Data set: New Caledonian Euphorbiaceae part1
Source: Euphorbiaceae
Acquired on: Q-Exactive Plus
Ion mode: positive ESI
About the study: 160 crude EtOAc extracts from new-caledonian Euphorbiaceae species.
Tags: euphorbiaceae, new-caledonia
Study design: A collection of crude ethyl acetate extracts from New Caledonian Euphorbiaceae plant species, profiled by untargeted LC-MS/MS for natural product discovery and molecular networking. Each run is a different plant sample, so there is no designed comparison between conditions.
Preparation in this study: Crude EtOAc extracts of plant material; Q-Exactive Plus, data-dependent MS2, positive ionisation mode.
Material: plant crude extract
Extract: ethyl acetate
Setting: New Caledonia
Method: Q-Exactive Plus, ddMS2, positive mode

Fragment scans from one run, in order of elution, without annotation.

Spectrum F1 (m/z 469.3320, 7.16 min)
# MAIN PEAKS, >10%
63.922, 63.926, 69.071, 81.070, 95.086, 107.086, 109.102, 119.086, 121.101, 123.117, 133.101, 135.117, 137.132, 147.117, 149.132, 159.117, 285.185, 381.317, 423.327, 433.311, 451.322, 469.333

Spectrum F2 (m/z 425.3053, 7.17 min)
# MAIN PEAKS, >10%
81.070, 95.086, 107.086, 109.101, 111.081, 119.086, 121.101, 123.117, 133.101, 135.117, 139.075, 147.117, 173.133, 183.102, 243.211, 244.214, 310.265, 338.260, 425.304
# OTHER PEAKS, <10%
69.070, 137.096, 159.117

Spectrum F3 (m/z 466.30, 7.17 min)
# MAIN PEAKS, >10%
466.301
# OTHER PEAKS, <10%
55.055, 57.071, 67.055, 69.070, 71.086, 81.070, 89.060, 93.070, 95.086, 107.086, 109.101, 119.086, 121.102, 123.117, 133.101, 135.117, 147.117, 159.117, 409.274, 421.310, 449.305

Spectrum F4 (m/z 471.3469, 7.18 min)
# MAIN PEAKS, >10%
63.900, 95.086, 109.102, 121.101, 135.117, 383.331, 384.334, 407.331, 425.342, 435.326, 453.337, 454.340
# OTHER PEAKS, <10%
69.070, 81.070, 107.086, 119.086, 123.117, 133.101, 137.133, 161.133, 367.299, 426.348

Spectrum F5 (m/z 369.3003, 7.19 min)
# MAIN PEAKS, >10%
55.055, 57.071, 67.055, 69.034, 69.071, 71.086, 79.055, 81.070, 83.086, 87.045, 93.070, 95.086, 97.102, 107.086, 109.102, 111.117, 121.102, 123.117, 135.117, 149.133
# OTHER PEAKS, <10%
85.065, 85.102

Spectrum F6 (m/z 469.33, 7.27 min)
# MAIN PEAKS, >10%
69.070, 81.070, 95.086, 107.086, 109.102, 119.086, 121.101, 123.117, 133.101, 135.117, 137.132, 149.096, 159.117, 187.112, 189.164, 381.316, 409.310, 423.326, 424.329, 433.311, 451.321, 469.331

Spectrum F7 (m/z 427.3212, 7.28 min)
# MAIN PEAKS, >10%
243.175, 273.221, 381.315, 382.319, 427.320
# OTHER PEAKS, <10%
63.906, 63.910, 95.086, 107.086, 109.101, 121.101, 135.117, 161.096, 175.111, 259.206, 311.238, 325.251, 339.268, 340.276, 353.284, 363.304, 409.308

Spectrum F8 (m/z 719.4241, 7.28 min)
# MAIN PEAKS, >10%
441.236, 719.424
# OTHER PEAKS, <10%
94.027, 163.048, 301.179, 344.223, 370.199, 371.203, 442.239

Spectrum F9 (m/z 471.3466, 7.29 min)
# MAIN PEAKS, >10%
81.070, 95.086, 97.101, 107.086, 109.101, 119.085, 121.101, 123.117, 125.096, 133.101, 135.116, 145.101, 147.117, 149.132, 159.117, 205.158, 381.314, 383.330, 424.329, 425.339, 427.319, 453.335

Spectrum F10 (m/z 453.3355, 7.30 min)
# MAIN PEAKS, >10%
81.070, 95.086, 105.070, 107.086, 109.101, 119.086, 121.101, 133.101, 135.117, 147.116, 161.132, 175.148, 187.148, 189.164, 191.179, 201.164, 203.143, 205.159, 217.158, 219.174, 435.326, 453.338

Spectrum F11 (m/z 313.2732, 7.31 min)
# MAIN PEAKS, >10%
57.034, 57.071, 67.055, 69.070, 71.086, 81.070, 83.086, 85.102, 95.086, 97.101, 109.101, 313.274
# OTHER PEAKS, <10%
55.055, 58.074, 72.089, 86.105, 89.060, 103.076, 111.117, 123.117, 137.133, 257.246

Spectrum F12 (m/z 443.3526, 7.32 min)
# MAIN PEAKS, >10%
57.070, 64.000, 69.070, 71.086, 81.070, 95.086, 107.086, 109.101, 119.086, 121.101, 133.101, 135.117, 147.117, 149.132, 407.331, 425.343, 443.349
# OTHER PEAKS, <10%
83.086, 97.102, 123.117, 201.127, 365.319

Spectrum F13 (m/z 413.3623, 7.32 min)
# MAIN PEAKS, >10%
55.055, 57.034, 57.071, 67.055, 69.070, 71.086, 81.070, 83.086, 85.102, 93.070, 95.086, 97.065, 97.101, 107.086, 109.101, 111.081, 111.117, 121.101, 123.117, 125.096, 135.117, 149.132

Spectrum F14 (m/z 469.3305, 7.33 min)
# MAIN PEAKS, >10%
81.070, 95.086, 107.086, 109.101, 119.086, 121.101, 123.081, 133.101, 135.117, 145.101, 147.117, 149.132, 161.132, 163.148, 187.148, 189.164, 201.164, 203.179, 205.159, 217.159, 373.274, 399.290

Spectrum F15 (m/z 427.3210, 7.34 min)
# MAIN PEAKS, >10%
161.096, 175.112, 231.175, 243.175, 289.180, 325.253, 339.269, 340.277, 341.280, 381.316, 382.319, 409.311, 427.322
# OTHER PEAKS, <10%
95.086, 107.086, 109.102, 135.117, 149.133, 177.128, 187.112, 191.180, 311.238

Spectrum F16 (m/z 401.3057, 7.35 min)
# MAIN PEAKS, >10%
95.086, 109.102, 341.285, 355.300, 383.295, 384.298
# OTHER PEAKS, <10%
69.071, 81.071, 107.086, 121.102, 123.117, 135.081, 137.133, 165.092, 185.133, 245.154, 259.170, 273.186, 283.266, 287.202, 323.274, 342.288

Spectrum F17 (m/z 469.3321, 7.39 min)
# MAIN PEAKS, >10%
69.071, 81.071, 93.070, 95.086, 107.086, 109.102, 119.086, 121.102, 123.117, 133.101, 135.117, 137.133, 147.117, 149.133, 189.164, 205.159, 217.159, 381.316, 408.336, 409.309, 427.320, 451.322

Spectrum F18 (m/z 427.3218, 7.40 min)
# MAIN PEAKS, >10%
63.912, 95.086, 109.101, 187.112, 243.175, 289.180, 311.239, 325.253, 339.269, 340.276, 353.284, 381.316, 382.319, 409.311, 427.321
# OTHER PEAKS, <10%
69.071, 107.086, 135.117, 161.096, 201.128, 271.170, 341.280

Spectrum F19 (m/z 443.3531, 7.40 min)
# MAIN PEAKS, >10%
57.071, 69.071, 71.086, 81.071, 83.086, 93.071, 95.086, 97.102, 105.070, 107.086, 109.102, 119.086, 121.102, 123.117, 133.102, 135.117, 145.101, 147.117, 149.133, 159.117, 161.132, 197.133

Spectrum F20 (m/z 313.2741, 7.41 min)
# MAIN PEAKS, >10%
57.034, 57.071, 67.055, 69.071, 71.086, 81.071, 83.086, 85.102, 95.086, 97.102, 109.102, 313.275
# OTHER PEAKS, <10%
55.055, 58.074, 72.089, 89.060, 103.076, 111.117, 117.091, 123.117, 137.132, 257.247

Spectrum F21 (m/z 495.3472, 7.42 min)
# MAIN PEAKS, >10%
477.336, 478.340, 495.347
# OTHER PEAKS, <10%
89.061, 133.086

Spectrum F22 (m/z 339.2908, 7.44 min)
# MAIN PEAKS, >10%
55.055, 57.035, 57.071, 63.912, 67.055, 69.071, 71.087, 79.055, 81.071, 83.087, 85.102, 93.071, 95.087, 97.066, 97.102, 107.087, 109.102, 111.118, 121.102, 123.118, 135.118
# OTHER PEAKS, <10%
149.134

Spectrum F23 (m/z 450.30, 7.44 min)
# MAIN PEAKS, >10%
57.071, 69.071, 81.071, 83.087, 95.087, 97.102, 109.102, 165.056, 361.277, 362.281
# OTHER PEAKS, <10%
55.055, 71.087, 107.087, 109.066, 111.118, 121.102, 123.118, 137.061, 189.056, 333.281, 363.279, 379.287

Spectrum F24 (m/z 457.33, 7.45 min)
# MAIN PEAKS, >10%
69.071, 81.071, 95.086, 107.086, 109.102, 121.102, 123.117, 133.102, 135.117, 137.133, 147.117, 165.128, 191.180, 193.123, 299.236, 351.306, 369.316, 393.316, 411.327, 438.347, 439.320, 440.325

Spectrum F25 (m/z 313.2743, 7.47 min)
# MAIN PEAKS, >10%
55.055, 57.034, 57.071, 64.001, 67.055, 69.070, 71.086, 81.070, 83.086, 85.102, 95.086, 97.101, 109.101, 313.274
# OTHER PEAKS, <10%
89.060, 103.076, 123.117

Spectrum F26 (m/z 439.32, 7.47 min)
# MAIN PEAKS, >10%
69.070, 81.070, 95.086, 107.086, 109.101, 119.086, 121.101, 123.117, 133.101, 135.117, 137.132, 147.117, 149.096, 159.117, 161.132, 165.127, 177.127, 187.148, 189.163, 193.122, 369.315, 439.320

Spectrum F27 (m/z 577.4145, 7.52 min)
# MAIN PEAKS, >10%
81.071, 397.349, 398.353
# OTHER PEAKS, <10%
57.071, 71.087, 83.087, 85.029, 93.071, 95.087, 97.102, 107.050, 109.102, 121.102, 123.118, 135.118, 157.102, 379.338

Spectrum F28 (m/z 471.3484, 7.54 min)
# MAIN PEAKS, >10%
81.071, 95.086, 107.086, 109.102, 121.102, 133.102, 135.117, 137.133, 161.133, 191.180, 393.318, 411.327, 412.332, 421.312, 439.323, 453.339
# OTHER PEAKS, <10%
69.071, 119.086, 123.117, 147.117, 175.149, 255.176

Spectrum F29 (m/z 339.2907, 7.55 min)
# MAIN PEAKS, >10%
55.055, 57.035, 57.071, 67.055, 69.071, 71.086, 79.055, 81.071, 83.086, 85.102, 93.071, 95.086, 97.066, 97.102, 107.086, 109.102, 111.118, 121.102, 135.118, 149.133
# OTHER PEAKS, <10%
123.118, 203.144

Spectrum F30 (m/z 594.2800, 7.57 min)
# MAIN PEAKS, >10%
460.227, 461.233, 533.258, 534.260, 594.282
# OTHER PEAKS, <10%
431.188, 433.246, 447.218, 459.219, 462.239, 473.236, 474.242, 492.259, 493.259, 505.224, 506.224, 519.239, 535.264, 561.252, 564.238, 565.281, 566.290
